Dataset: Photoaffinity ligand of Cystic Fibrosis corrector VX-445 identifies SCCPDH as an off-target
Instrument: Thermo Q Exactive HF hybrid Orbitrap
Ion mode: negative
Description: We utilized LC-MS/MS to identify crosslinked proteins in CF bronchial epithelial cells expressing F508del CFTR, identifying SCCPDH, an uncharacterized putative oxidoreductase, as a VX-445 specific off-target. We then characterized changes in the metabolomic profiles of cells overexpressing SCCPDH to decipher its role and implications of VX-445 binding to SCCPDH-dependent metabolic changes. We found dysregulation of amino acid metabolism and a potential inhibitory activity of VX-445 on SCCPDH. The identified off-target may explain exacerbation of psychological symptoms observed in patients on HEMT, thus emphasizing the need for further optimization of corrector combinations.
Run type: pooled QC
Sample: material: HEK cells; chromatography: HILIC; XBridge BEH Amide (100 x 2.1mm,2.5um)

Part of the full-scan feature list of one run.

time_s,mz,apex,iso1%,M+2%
730,91.030,2.9e4,-,-
731,78.959,1.7e5,-,-
731,121.040,3.0e4,-,-
732,134.046,5.5e4,-,-
732,104.025,3.9e4,-,-
732,91.030,2.8e4,-,-
733,90.010,5.2e4,-,-
733,194.946,3.1e4,-,-
734,89.024,1.8e5,-,-
734,112.985,2.1e5,-,-
735,90.010,5.3e4,-,-
735,95.025,3.2e4,-,-
735,386.939,3.8e4,-,-
736,78.959,1.8e5,-,-
737,132.867,1.7e5,-,-
737,78.959,1.6e5,-,-
738,89.024,1.8e5,-,-
738,134.046,5.5e4,-,-
738,107.025,5.0e4,-,-
738,90.010,5.6e4,-,-
739,91.030,2.9e4,-,-
740,89.024,1.7e5,-,-
740,547.958,1.1e5,-,-
740,78.959,1.7e5,-,-
740,134.046,5.6e4,-,-
742,112.985,2.1e5,-,-
742,89.024,1.8e5,-,-
742,91.030,2.9e4,-,-
744,89.024,1.7e5,-,-
744,95.025,3.2e4,-,-
744,132.867,1.6e5,-,-
744,90.010,5.7e4,-,-
744,91.030,2.8e4,-,-
746,107.025,4.8e4,-,-
748,78.959,1.7e5,-,-
748,134.046,6.1e4,-,-
749,90.010,5.0e4,-,-
749,89.024,1.8e5,-,-
750,112.985,2.1e5,-,-
750,91.030,2.9e4,-,-
750,107.025,4.9e4,7,-
751,78.959,1.6e5,-,-
751,116.025,2.8e4,-,-
752,90.010,5.3e4,-,-
752,91.030,2.8e4,-,-
753,90.010,5.4e4,-,-
753,95.025,3.5e4,-,-
753,106.041,7.1e4,-,-
754,91.030,2.8e4,-,-
755,132.867,1.5e5,-,-
755,112.985,2.1e5,-,-
755,90.010,5.6e4,-,-
756,134.046,5.7e4,-,-
756,91.030,3.0e4,-,-
757,78.959,1.6e5,-,-
757,90.010,5.9e4,-,-
758,134.046,6.0e4,-,-
759,78.959,1.5e5,-,-
761,91.030,2.9e4,-,-
761,78.959,1.6e5,-,-
762,107.025,5.1e4,-,-
762,89.024,1.8e5,-,-
762,95.025,3.5e4,-,-
763,505.989,5.7e4,-,-
764,89.024,1.7e5,-,-
765,134.046,5.7e4,7,-
765,121.040,3.1e4,-,-
765,89.024,1.6e5,-,-
766,134.047,6.1e4,-,-
767,89.024,1.7e5,-,-
767,107.025,4.3e4,-,-
767,91.030,2.8e4,-,-
768,107.025,4.5e4,-,-
768,91.030,2.8e4,-,-
769,112.985,2.1e5,-,-
769,134.046,6.6e4,6,-
769,90.010,5.4e4,-,-
769,558.900,4.3e4,-,-
769,581.879,3.2e4,-,-
770,112.985,2.1e5,-,-
770,89.024,1.7e5,-,-
770,132.867,1.6e5,-,-
770,78.959,1.6e5,-,-
772,95.025,3.1e4,-,-
773,91.030,2.8e4,-,-
773,134.046,6.7e4,6,-
773,146.938,9.2e4,-,-
774,576.911,4.8e4,-,-
774,90.010,5.4e4,-,-
774,104.025,4.4e4,-,-
774,89.024,1.8e5,-,-
774,134.046,6.3e4,-,-
775,604.907,8.3e4,-,-
775,78.959,1.6e5,-,-
775,95.025,3.6e4,-,-
776,190.928,1.4e5,-,-
777,112.985,2.1e5,-,-
777,89.024,1.6e5,-,-
777,134.046,6.6e4,-,-
777,107.025,5.0e4,-,-
777,91.030,3.0e4,-,-
778,134.046,6.3e4,-,-
778,196.894,2.7e4,-,-
779,112.985,2.0e5,-,-
779,91.030,2.9e4,-,-
779,90.010,5.6e4,-,-
780,107.025,4.8e4,-,-
780,106.041,7.4e4,-,-
781,91.030,3.1e4,-,-
781,89.024,1.7e5,-,-
783,112.985,2.1e5,-,-
783,89.024,1.7e5,-,-
783,107.025,5.1e4,-,-
783,134.046,6.8e4,-,-
785,90.010,5.4e4,-,-
785,91.030,2.8e4,-,-
785,134.046,6.4e4,-,-
785,104.025,4.0e4,-,-
786,90.010,5.3e4,-,-
786,106.041,8.7e4,-,-
786,109.040,4.5e4,-,-
786,91.030,3.0e4,-,-
787,134.046,6.8e4,-,-
788,89.024,1.7e5,-,-
788,132.867,1.6e5,-,-
788,78.959,1.5e5,-,-
789,91.030,2.9e4,-,-
789,134.046,6.3e4,8,-
790,112.985,2.1e5,-,-
791,109.040,3.8e4,-,-
791,401.416,7.1e4,-,-
791,78.959,1.5e5,-,-
791,121.040,3.1e4,-,-
791,89.024,1.7e5,-,-
791,134.046,6.7e4,-,-
792,104.025,4.2e4,-,-
793,90.010,5.9e4,-,-
793,134.046,6.3e4,-,-
794,95.025,3.3e4,-,-
794,89.024,1.6e5,-,-
795,134.046,6.7e4,-,-
795,91.030,2.8e4,-,-
795,78.959,1.4e5,-,-
796,91.030,2.8e4,-,-
796,109.040,3.8e4,-,-
798,78.959,1.4e5,-,-
798,95.025,3.5e4,-,-
798,104.025,4.4e4,8,-
798,134.046,6.9e4,7,-
799,132.867,1.7e5,-,-
799,89.024,1.6e5,-,-
799,107.025,5.1e4,-,-
799,109.040,4.1e4,-,-
799,134.046,6.9e4,-,-
800,89.024,1.6e5,-,-
800,91.030,2.8e4,-,-
800,90.010,5.5e4,-,-
800,95.025,3.1e4,-,-
803,89.024,1.7e5,-,-
803,78.959,1.5e5,-,-
803,106.041,9.6e4,-,-
803,109.040,4.1e4,-,-
803,112.985,2.1e5,-,-
804,132.867,1.7e5,-,-
804,89.024,1.6e5,-,-
804,134.046,7.2e4,-,-
804,90.010,5.8e4,-,-
805,134.046,6.5e4,-,-
805,104.025,4.1e4,-,-
805,91.030,3.1e4,-,-
806,78.959,1.5e5,-,-
806,107.025,5.1e4,6,-
807,216.928,2.8e4,-,-
807,134.047,7.0e4,-,-
808,89.024,1.6e5,-,-
808,132.867,1.6e5,-,-
810,78.959,1.4e5,-,-
811,389.902,2.9e4,-,-
812,78.959,1.4e5,-,-
813,91.030,2.9e4,-,-
814,78.959,1.4e5,-,-
814,132.867,1.6e5,-,-
814,112.985,2.1e5,-,-
814,89.024,1.6e5,-,-
814,91.030,2.8e4,-,-
815,104.025,4.4e4,-,-
815,89.024,1.6e5,-,-
816,91.030,2.8e4,-,-
817,132.867,1.6e5,-,-
817,90.010,5.7e4,-,-
817,121.040,3.2e4,-,-
817,89.024,1.7e5,-,-
817,134.046,7.5e4,-,-
817,107.025,5.1e4,-,-
818,89.024,1.6e5,-,-
819,106.040,6.6e4,-,-
819,78.959,1.4e5,-,-
819,89.024,1.7e5,-,-
820,134.046,6.8e4,7,-
820,91.030,3.0e4,-,-
